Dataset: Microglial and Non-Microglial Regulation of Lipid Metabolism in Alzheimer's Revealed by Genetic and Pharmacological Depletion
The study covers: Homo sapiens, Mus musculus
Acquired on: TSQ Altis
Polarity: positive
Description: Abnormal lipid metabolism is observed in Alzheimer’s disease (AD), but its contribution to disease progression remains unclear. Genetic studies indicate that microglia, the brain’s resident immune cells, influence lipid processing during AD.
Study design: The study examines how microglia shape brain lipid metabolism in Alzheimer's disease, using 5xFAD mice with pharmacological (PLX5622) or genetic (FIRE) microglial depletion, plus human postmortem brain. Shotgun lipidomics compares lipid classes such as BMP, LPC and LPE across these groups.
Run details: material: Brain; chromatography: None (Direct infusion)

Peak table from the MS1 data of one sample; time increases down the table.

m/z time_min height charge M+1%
733.8 6.49 2.1e5 - -
613.7 6.49 2.0e5 - -
645.0 6.50 2.8e5 - -
710.0 6.50 2.6e5 - -
727.1 6.50 2.5e5 - -
958.6 6.50 2.5e5 - -
671.9 6.50 1.9e5 - -
654.0 6.50 1.8e5 - -
960.8 6.50 1.3e5 - -
628.4 6.51 2.9e5 - -
645.7 6.51 2.7e5 - -
630.8 6.51 2.6e5 - -
660.0 6.51 2.2e5 - -
609.7 6.51 2.1e5 - -
656.8 6.53 2.2e5 - -
982.3 6.53 2.2e5 - -
690.8 6.53 2.2e5 - -
745.8 6.53 2.0e5 - -
673.9 6.53 1.8e5 - -
844.1 6.54 2.9e5 - -
666.9 6.54 2.7e5 - -
666.0 6.54 2.5e5 - -
674.8 6.54 2.4e5 - -
937.0 6.54 2.2e5 - -
720.5 6.54 2.1e5 - -
610.6 6.54 2.1e5 - -
627.9 6.54 1.9e5 - -
893.9 6.54 1.8e5 - -
731.9 6.54 1.7e5 - -
661.6 6.55 2.5e5 - -
989.5 6.55 2.1e5 - -
973.2 6.55 1.9e5 - -
971.9 6.57 2.5e5 - -
721.2 6.58 2.2e5 - -
990.7 6.58 2.2e5 - -
996.0 6.58 1.4e5 - -
929.1 6.58 1.3e5 - -
642.3 6.59 2.6e5 - -
959.2 6.59 1.8e5 - -
934.0 6.59 1.8e5 - -
611.9 6.59 1.7e5 - -
859.2 6.61 2.3e5 - -
859.9 6.61 2.1e5 - -
719.4 6.61 1.9e5 - -
910.9 6.61 1.7e5 - -
639.0 6.62 2.8e5 - -
715.9 6.62 2.6e5 - -
951.7 6.62 2.5e5 - -
644.2 6.62 2.5e5 - -
632.8 6.62 2.5e5 - -
665.4 6.62 2.4e5 - -
703.0 6.62 2.3e5 - -
986.7 6.62 2.0e5 - -
687.8 6.63 2.3e5 - -
965.6 6.63 2.3e5 - -
943.4 6.65 2.6e5 - -
936.3 6.65 2.4e5 - -
648.9 6.65 2.1e5 - -
955.8 6.65 1.6e5 - -
629.6 6.66 2.4e5 - -
687.1 6.66 2.3e5 - -
874.8 6.66 2.1e5 - -
862.0 6.66 1.9e5 - -
658.5 6.67 2.8e5 - -
824.0 6.67 2.7e5 - -
917.9 6.67 2.3e5 - -
993.6 6.67 2.1e5 - -
977.9 6.67 1.8e5 - -
960.1 6.69 2.3e5 - -
994.5 6.69 2.1e5 - -
883.0 6.69 2.1e5 - -
716.8 6.69 2.0e5 - -
969.0 6.69 1.7e5 - -
963.1 6.69 1.2e5 - -
615.4 6.71 2.5e5 - -
654.7 6.71 2.3e5 - -
623.8 6.71 1.9e5 - -
953.1 6.73 2.0e5 - -
650.0 6.74 2.6e5 - -
867.8 6.74 2.4e5 - -
904.8 6.74 2.0e5 - -
845.8 6.74 2.0e5 - -
909.7 6.74 1.8e5 - -
759.3 6.75 2.5e5 - -
894.1 6.75 2.1e5 - -
993.0 6.75 2.0e5 - -
601.9 6.75 1.8e5 - -
933.2 6.75 1.6e5 - -
714.0 6.75 1.6e5 - -
880.2 6.77 2.9e5 - -
657.6 6.77 2.1e5 - -
892.9 6.78 2.2e5 - -
613.4 6.78 2.1e5 - -
861.3 6.79 2.9e5 - -
635.4 6.79 2.8e5 - -
649.6 6.79 2.6e5 - -
887.2 6.79 2.6e5 - -
900.7 6.79 2.3e5 - -
973.7 6.79 2.3e5 - -
631.9 6.79 2.0e5 - -
984.3 6.79 1.9e5 - -
633.0 6.79 1.8e5 - -
658.0 6.79 1.7e5 - -
717.7 6.81 2.8e5 - -
676.3 6.81 2.5e5 - -
686.2 6.81 2.4e5 - -
645.9 6.81 2.2e5 - -
621.0 6.82 2.3e5 - -
852.9 6.82 2.3e5 - -
889.8 6.82 2.2e5 - -
630.2 6.82 2.1e5 - -
965.8 6.82 2.0e5 - -
939.0 6.82 1.8e5 - -
921.7 6.85 2.7e5 - -
653.8 6.85 2.4e5 - -
983.0 6.85 2.2e5 - -
942.8 6.85 1.7e5 - -
986.1 6.86 2.7e5 - -
622.0 6.86 2.5e5 - -
964.9 6.86 1.8e5 - -
653.1 6.86 1.6e5 - -
897.3 6.87 2.5e5 - -
949.2 6.87 2.5e5 - -
870.0 6.87 2.4e5 - -
704.0 6.87 1.9e5 - -
906.3 6.87 1.8e5 - -
981.2 6.89 2.4e5 - -
963.2 6.89 2.1e5 - -
728.6 6.90 2.7e5 - -
702.8 6.90 2.6e5 - -
699.2 6.90 2.5e5 - -
968.1 6.91 1.5e5 - -
894.1 6.93 2.2e5 - -
964.1 6.93 1.8e5 - -
961.1 6.93 1.7e5 - -
879.0 6.93 1.4e5 - -
615.2 6.94 2.6e5 - -
